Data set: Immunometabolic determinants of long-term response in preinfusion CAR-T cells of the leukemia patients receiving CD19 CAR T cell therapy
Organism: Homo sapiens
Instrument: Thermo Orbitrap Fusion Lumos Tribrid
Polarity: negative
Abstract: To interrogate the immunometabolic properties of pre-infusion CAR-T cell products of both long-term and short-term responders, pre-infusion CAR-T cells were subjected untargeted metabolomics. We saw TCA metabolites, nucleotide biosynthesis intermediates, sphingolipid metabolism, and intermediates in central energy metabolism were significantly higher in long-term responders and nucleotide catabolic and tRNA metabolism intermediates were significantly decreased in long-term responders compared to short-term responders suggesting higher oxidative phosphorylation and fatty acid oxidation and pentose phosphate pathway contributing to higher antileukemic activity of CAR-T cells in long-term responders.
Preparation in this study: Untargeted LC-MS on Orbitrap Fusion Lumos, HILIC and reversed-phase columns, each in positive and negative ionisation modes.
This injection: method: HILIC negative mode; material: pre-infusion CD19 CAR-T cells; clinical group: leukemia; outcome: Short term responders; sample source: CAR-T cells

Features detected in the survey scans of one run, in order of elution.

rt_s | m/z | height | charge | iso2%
531 | 448.816 | 3.3e4 | - | -
531 | 474.904 | 3.3e4 | - | -
531 | 113.021 | 3.0e5 | - | -
531 | 178.292 | 8.4e4 | - | -
531 | 120.060 | 4.4e4 | - | -
531 | 535.787 | 2.8e4 | - | -
532 | 354.838 | 3.7e4 | - | -
532 | 279.048 | 2.7e4 | - | -
533 | 316.967 | 2.0e5 | - | -
533 | 202.099 | 1.8e5 | - | -
533 | 534.805 | 1.6e5 | - | -
533 | 241.012 | 9.3e4 | - | -
533 | 159.965 | 7.5e4 | - | -
533 | 418.883 | 2.6e4 | - | -
533 | 96.961 | 1.9e5 | - | -
533 | 112.015 | 1.5e5 | - | -
533 | 96.966 | 1.2e5 | - | -
533 | 273.038 | 7.8e4 | - | -
533 | 632.783 | 7.5e4 | - | -
533 | 201.681 | 6.4e4 | - | -
533 | 376.836 | 5.4e4 | - | -
533 | 428.847 | 4.6e4 | - | -
533 | 312.860 | 4.0e4 | - | -
533 | 211.000 | 3.2e4 | - | -
533 | 730.761 | 3.0e4 | - | -
534 | 152.986 | 2.6e4 | - | -
534 | 111.020 | 3.1e5 | - | -
534 | 300.049 | 8.8e4 | - | -
534 | 334.978 | 4.2e4 | - | -
534 | 325.184 | 2.9e4 | - | -
534 | 631.800 | 2.6e4 | - | -
535 | 532.841 | 2.3e5 | - | -
535 | 312.942 | 1.9e5 | - | -
535 | 129.019 | 1.7e5 | - | -
535 | 202.474 | 1.6e5 | - | -
535 | 202.106 | 1.2e5 | - | -
535 | 335.880 | 1.1e5 | - | -
535 | 630.819 | 1.0e5 | - | -
535 | 212.971 | 5.8e4 | - | -
535 | 145.062 | 3.0e4 | - | -
536 | 394.846 | 2.3e5 | - | -
536 | 202.049 | 1.3e5 | - | -
536 | 444.820 | 8.6e4 | - | -
536 | 346.843 | 7.0e4 | - | -
536 | 292.915 | 6.6e4 | - | -
536 | 316.910 | 5.7e4 | - | -
536 | 152.960 | 4.9e4 | - | -
536 | 274.872 | 4.6e4 | - | -
536 | 124.004 | 3.5e4 | - | -
536 | 526.825 | 3.2e4 | - | -
536 | 126.905 | 2.9e4 | - | -
536 | 154.966 | 2.6e4 | - | -
536 | 73.029 | 1.4e5 | - | -
536 | 115.004 | 1.3e5 | - | -
536 | 255.913 | 1.3e5 | - | -
536 | 181.038 | 7.9e4 | - | -
536 | 230.007 | 7.5e4 | - | -
536 | 212.981 | 6.7e4 | - | -
536 | 178.289 | 6.4e4 | - | -
536 | 151.055 | 3.9e4 | - | -
536 | 238.900 | 3.9e4 | - | -
536 | 279.376 | 3.5e4 | - | -
536 | 154.998 | 2.8e4 | - | -
537 | 202.096 | 2.3e5 | - | -
537 | 121.030 | 2.0e5 | - | -
537 | 420.022 | 1.1e5 | - | -
537 | 343.995 | 9.9e4 | - | -
537 | 201.071 | 9.5e4 | - | -
537 | 356.862 | 8.4e4 | - | -
537 | 232.902 | 7.5e4 | - | -
537 | 89.814 | 6.4e4 | - | -
537 | 352.890 | 5.6e4 | - | -
537 | 348.843 | 4.9e4 | - | -
537 | 251.989 | 4.4e4 | - | -
537 | 306.945 | 3.8e4 | - | -
537 | 131.046 | 2.6e4 | - | -
537 | 96.960 | 2.4e5 | - | -
537 | 318.877 | 2.1e5 | - | -
537 | 202.055 | 1.9e5 | - | -
537 | 201.683 | 1.7e5 | - | -
537 | 173.009 | 1.5e5 | - | -
537 | 291.083 | 1.4e5 | - | -
537 | 88.040 | 9.7e4 | - | -
537 | 556.786 | 5.5e4 | - | -
537 | 466.801 | 5.5e4 | - | -
537 | 654.765 | 4.9e4 | - | -
537 | 652.801 | 4.7e4 | - | -
537 | 442.004 | 4.4e4 | - | -
537 | 476.820 | 4.2e4 | - | -
537 | 330.953 | 3.4e4 | - | -
538 | 201.352 | 8.5e4 | - | -
538 | 202.809 | 7.9e4 | - | -
538 | 256.918 | 7.3e4 | - | -
538 | 120.057 | 4.2e4 | - | -
538 | 168.990 | 3.8e4 | - | -
538 | 564.779 | 3.4e4 | - | -
538 | 680.791 | 2.8e4 | - | -
538 | 300.866 | 2.7e4 | - | -
539 | 91.030 | 1.5e5 | - | -
539 | 131.035 | 8.1e4 | - | -
